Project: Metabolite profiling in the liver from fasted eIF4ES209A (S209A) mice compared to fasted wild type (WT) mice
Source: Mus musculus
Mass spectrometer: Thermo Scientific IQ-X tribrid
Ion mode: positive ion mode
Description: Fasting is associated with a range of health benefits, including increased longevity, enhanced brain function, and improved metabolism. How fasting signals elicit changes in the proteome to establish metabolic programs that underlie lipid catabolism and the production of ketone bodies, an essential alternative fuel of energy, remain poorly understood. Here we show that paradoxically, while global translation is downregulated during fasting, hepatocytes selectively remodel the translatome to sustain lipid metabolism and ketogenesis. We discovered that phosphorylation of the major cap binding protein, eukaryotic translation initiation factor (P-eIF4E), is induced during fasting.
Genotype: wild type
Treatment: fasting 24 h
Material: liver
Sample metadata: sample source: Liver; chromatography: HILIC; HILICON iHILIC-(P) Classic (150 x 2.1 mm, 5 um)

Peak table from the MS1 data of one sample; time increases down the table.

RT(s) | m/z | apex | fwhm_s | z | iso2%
434 | 158.154 | 9.1e4 | 45 | - | -
434 | 173.092 | 6.6e4 | 14 | - | -
434 | 145.986 | 5.9e4 | 9 | - | -
434 | 175.071 | 5.6e4 | 8 | - | -
434 | 208.073 | 5.4e4 | 11 | - | -
434 | 224.151 | 5.0e4 | 14 | - | -
434 | 105.954 | 4.7e4 | 39 | - | -
434 | 256.093 | 3.9e4 | 6 | - | -
434 | 174.076 | 3.6e4 | 8 | - | -
435 | 87.544 | 1.3e5 | 8 | - | -
435 | 146.081 | 1.2e5 | 14 | - | -
435 | 204.123 | 9.0e4 | 23 | - | -
435 | 274.187 | 7.2e4 | 8 | - | -
435 | 189.123 | 6.8e4 | 9 | - | -
435 | 351.159 | 6.4e4 | 9 | - | -
435 | 245.113 | 4.9e4 | 11 | - | -
435 | 221.092 | 3.1e4 | 6 | - | -
435 | 98.060 | 3.0e4 | 33 | - | -
435 | 192.137 | 2.9e4 | 8 | - | -
435 | 131.118 | 2.9e4 | 6 | - | -
435 | 127.050 | 2.9e4 | 6 | - | -
435 | 364.118 | 2.8e4 | 10 | - | -
435 | 130.159 | 2.5e4 | 8 | - | -
435 | 372.319 | 2.5e4 | 6 | - | -
437 | 247.129 | 3.6e5 | 8 | - | -
437 | 226.180 | 2.8e5 | 12 | 1 | -
437 | 231.069 | 2.3e5 | 6 | - | -
437 | 350.207 | 2.0e5 | 8 | - | -
437 | 234.077 | 1.3e5 | 9 | - | -
437 | 307.114 | 1.2e5 | 8 | - | -
437 | 87.546 | 1.1e5 | 8 | - | -
437 | 77.283 | 1.0e5 | 9 | - | -
437 | 77.282 | 1.0e5 | 11 | - | -
437 | 222.097 | 8.8e4 | 8 | - | -
437 | 85.028 | 8.0e4 | 11 | - | -
437 | 225.087 | 7.8e4 | 8 | - | -
437 | 350.149 | 6.9e4 | 6 | - | -
437 | 263.106 | 6.0e4 | 6 | - | -
437 | 260.172 | 5.4e4 | 8 | - | -
437 | 127.039 | 5.4e4 | 6 | - | -
437 | 206.102 | 5.2e4 | 8 | - | -
437 | 263.124 | 5.2e4 | 6 | - | -
437 | 326.127 | 4.2e4 | 6 | - | -
437 | 171.089 | 3.8e4 | 9 | - | -
437 | 159.076 | 2.8e4 | 11 | - | -
438 | 298.097 | 2.1e5 | 8 | - | -
438 | 144.066 | 1.9e5 | 35 | - | -
438 | 97.028 | 9.6e4 | 11 | - | -
438 | 114.055 | 9.1e4 | 9 | - | -
438 | 203.103 | 9.1e4 | 12 | - | -
438 | 233.084 | 7.6e4 | 6 | - | -
438 | 176.092 | 6.8e4 | 11 | - | -
438 | 148.060 | 6.7e4 | 11 | - | -
438 | 220.118 | 5.4e4 | 5 | - | -
438 | 309.096 | 4.1e4 | 8 | - | -
438 | 288.193 | 3.6e4 | 9 | - | -
438 | 313.177 | 3.2e4 | 9 | - | -
440 | 252.144 | 4.1e5 | 15 | 1 | -
440 | 95.060 | 3.1e5 | 14 | - | -
440 | 338.182 | 2.5e5 | 6 | - | -
440 | 289.078 | 2.4e5 | 12 | - | -
440 | 112.087 | 2.4e5 | 14 | - | -
440 | 271.068 | 2.2e5 | 12 | - | -
440 | 401.215 | 2.0e5 | 8 | - | -
440 | 227.114 | 1.8e5 | 4 | - | -
440 | 229.130 | 1.7e5 | 7 | - | -
440 | 246.091 | 1.6e5 | 9 | - | -
440 | 290.071 | 1.4e5 | 11 | - | -
440 | 247.140 | 1.3e5 | 6 | - | -
440 | 331.111 | 1.2e5 | 7 | - | -
440 | 970.476 | 1.1e5 | 11 | - | -
440 | 970.254 | 9.0e4 | 19 | - | -
440 | 521.106 | 8.6e4 | 11 | - | -
440 | 292.018 | 8.6e4 | 7 | - | -
440 | 261.057 | 8.1e4 | 15 | - | -
440 | 758.569 | 7.7e4 | 8 | - | -
440 | 189.114 | 7.4e4 | 15 | - | -
440 | 798.399 | 7.0e4 | 11 | - | -
440 | 289.177 | 6.0e4 | 17 | - | -
440 | 125.090 | 4.9e4 | 14 | - | -
440 | 242.114 | 4.5e4 | 18 | - | -
440 | 96.044 | 4.4e4 | 19 | - | -
441 | 314.137 | 2.7e5 | 6 | - | -
441 | 127.033 | 2.3e5 | 9 | - | -
441 | 245.083 | 2.2e5 | 11 | - | -
441 | 355.111 | 1.9e5 | 6 | - | -
441 | 268.052 | 1.8e5 | 6 | - | -
441 | 215.070 | 1.8e5 | 7 | - | -
441 | 970.363 | 1.3e5 | 11 | 3 | -
441 | 377.123 | 1.3e5 | 6 | - | -
441 | 154.134 | 1.3e5 | 7 | - | -
441 | 312.193 | 1.2e5 | 17 | - | -
441 | 260.070 | 1.2e5 | 6 | - | -
441 | 677.172 | 1.1e5 | 8 | - | -
441 | 271.166 | 1.1e5 | 24 | - | -
441 | 812.607 | 1.0e5 | 8 | - | -
441 | 174.128 | 9.2e4 | 11 | - | -
441 | 798.199 | 7.1e4 | 12 | - | -
441 | 259.087 | 6.7e4 | 7 | - | -
441 | 157.097 | 6.4e4 | 18 | - | -
441 | 279.093 | 6.0e4 | 14 | - | -
441 | 813.008 | 5.1e4 | 6 | - | -
443 | 91.052 | 6.8e4 | 9 | - | -
443 | 278.081 | 5.1e4 | 9 | - | -
444 | 115.050 | 9.6e4 | 15 | - | -
444 | 798.599 | 5.8e4 | 12 | - | -
444 | 138.066 | 3.7e4 | 28 | - | -
446 | 343.165 | 3.4e5 | 11 | - | -
446 | 114.066 | 3.1e5 | 12 | - | -
446 | 248.113 | 3.0e5 | 11 | - | -
446 | 296.066 | 1.1e5 | 6 | - | -
446 | 469.198 | 9.0e4 | 9 | - | -
446 | 125.000 | 7.4e4 | 10 | - | -
446 | 284.107 | 6.9e4 | 6 | - | -
446 | 873.828 | 6.7e4 | 9 | - | -
446 | 132.477 | 5.6e4 | 10 | - | -
446 | 259.204 | 5.5e4 | 10 | - | -
446 | 87.079 | 4.4e4 | 6 | - | -
446 | 72.056 | 3.9e4 | 9 | - | -
447 | 258.089 | 2.8e5 | 10 | - | -
447 | 132.088 | 1.3e5 | 13 | - | -
447 | 970.588 | 8.6e4 | 12 | - | -
447 | 545.178 | 7.0e4 | 6 | - | -
447 | 970.811 | 4.9e4 | 16 | - | -
449 | 220.082 | 2.4e5 | 10 | - | -
449 | 258.085 | 1.4e5 | 10 | - | -
449 | 258.140 | 8.3e4 | 12 | - | -
450 | 337.100 | 1.4e5 | 6 | - | -
450 | 873.530 | 7.8e4 | 6 | - | -
450 | 118.050 | 5.5e4 | 7 | - | -
450 | 253.023 | 3.8e4 | 10 | - | -
450 | 76.039 | 3.7e4 | 7 | - | -
452 | 186.076 | 3.5e5 | 7 | - | -
452 | 83.060 | 1.9e5 | 9 | - | -
452 | 684.162 | 1.5e5 | 6 | - | -
452 | 413.090 | 9.8e4 | 7 | - | -
452 | 774.888 | 8.7e4 | 9 | - | -
452 | 929.461 | 7.4e4 | 9 | - | -
452 | 367.067 | 6.6e4 | 25 | - | -
452 | 774.719 | 5.7e4 | 15 | 3 | -
452 | 326.031 | 5.4e4 | 6 | - | -
452 | 930.260 | 4.6e4 | 10 | - | -
452 | 97.040 | 4.2e4 | 6 | - | -
452 | 164.092 | 4.1e4 | 6 | - | -
452 | 365.208 | 3.3e4 | 6 | - | -
452 | 74.015 | 3.2e4 | 6 | - | -
453 | 252.054 | 3.7e5 | 9 | - | -
453 | 310.057 | 3.1e5 | 9 | - | -
453 | 210.089 | 2.7e5 | 7 | - | -
453 | 953.199 | 2.2e5 | 7 | - | -
453 | 318.130 | 2.2e5 | 9 | - | -
453 | 72.018 | 1.9e5 | 9 | - | -
453 | 72.019 | 1.8e5 | 9 | - | -
453 | 127.025 | 1.3e5 | 9 | - | -
453 | 266.124 | 7.0e4 | 6 | - | -
453 | 156.069 | 6.8e4 | 6 | - | -
453 | 202.071 | 6.7e4 | 6 | - | -
453 | 234.043 | 6.7e4 | 6 | - | -
453 | 290.120 | 6.0e4 | 9 | - | -
453 | 200.068 | 5.5e4 | 6 | - | -
453 | 159.076 | 5.5e4 | 6 | - | -
453 | 190.119 | 4.9e4 | 6 | - | -
453 | 199.144 | 4.8e4 | 7 | - | -
453 | 74.014 | 4.7e4 | 7 | - | -
453 | 128.026 | 4.1e4 | 9 | - | -
453 | 214.100 | 4.0e4 | 7 | - | -
455 | 88.039 | 3.2e5 | 7 | - | -
455 | 378.117 | 2.0e5 | 9 | - | -
455 | 117.066 | 1.1e5 | 7 | - | -
455 | 275.124 | 5.5e4 | 6 | - | -
455 | 112.039 | 5.4e4 | 12 | - | -
455 | 929.662 | 4.5e4 | 16 | - | -
455 | 137.059 | 3.4e4 | 10 | - | -
455 | 163.133 | 3.3e4 | 57 | - | -
456 | 147.067 | 2.5e5 | 13 | - | -
456 | 217.130 | 2.5e5 | 7 | - | -
456 | 721.211 | 2.2e5 | 6 | - | -
456 | 370.053 | 1.6e5 | 12 | - | -
456 | 262.129 | 9.4e4 | 7 | - | -
456 | 305.047 | 5.5e4 | 10 | - | -
458 | 87.017 | 2.4e5 | 10 | - | -
458 | 87.018 | 2.2e5 | 10 | - | -
458 | 177.123 | 2.1e5 | 18 | - | -
458 | 247.093 | 1.5e5 | 15 | - | -
458 | 295.114 | 8.8e4 | 9 | - | -
458 | 617.128 | 7.7e4 | 6 | - | -
458 | 930.063 | 6.9e4 | 10 | - | -
458 | 77.237 | 5.1e4 | 6 | - | -
458 | 349.784 | 3.9e4 | 6 | 3 | -
458 | 97.029 | 3.3e4 | 13 | - | -
459 | 326.108 | 1.8e5 | 10 | - | -
459 | 942.222 | 9.6e4 | 6 | - | -
460 | 131.047 | 2.1e5 | 13 | - | -
460 | 290.087 | 1.1e5 | 10 | - | -
460 | 146.609 | 7.3e4 | 10 | - | -
460 | 393.206 | 6.5e4 | 7 | - | -
460 | 702.132 | 6.4e4 | 7 | - | -
460 | 129.661 | 3.9e4 | 9 | - | -
460 | 130.441 | 3.6e4 | 10 | - | -
462 | 102.055 | 3.9e5 | 10 | - | -
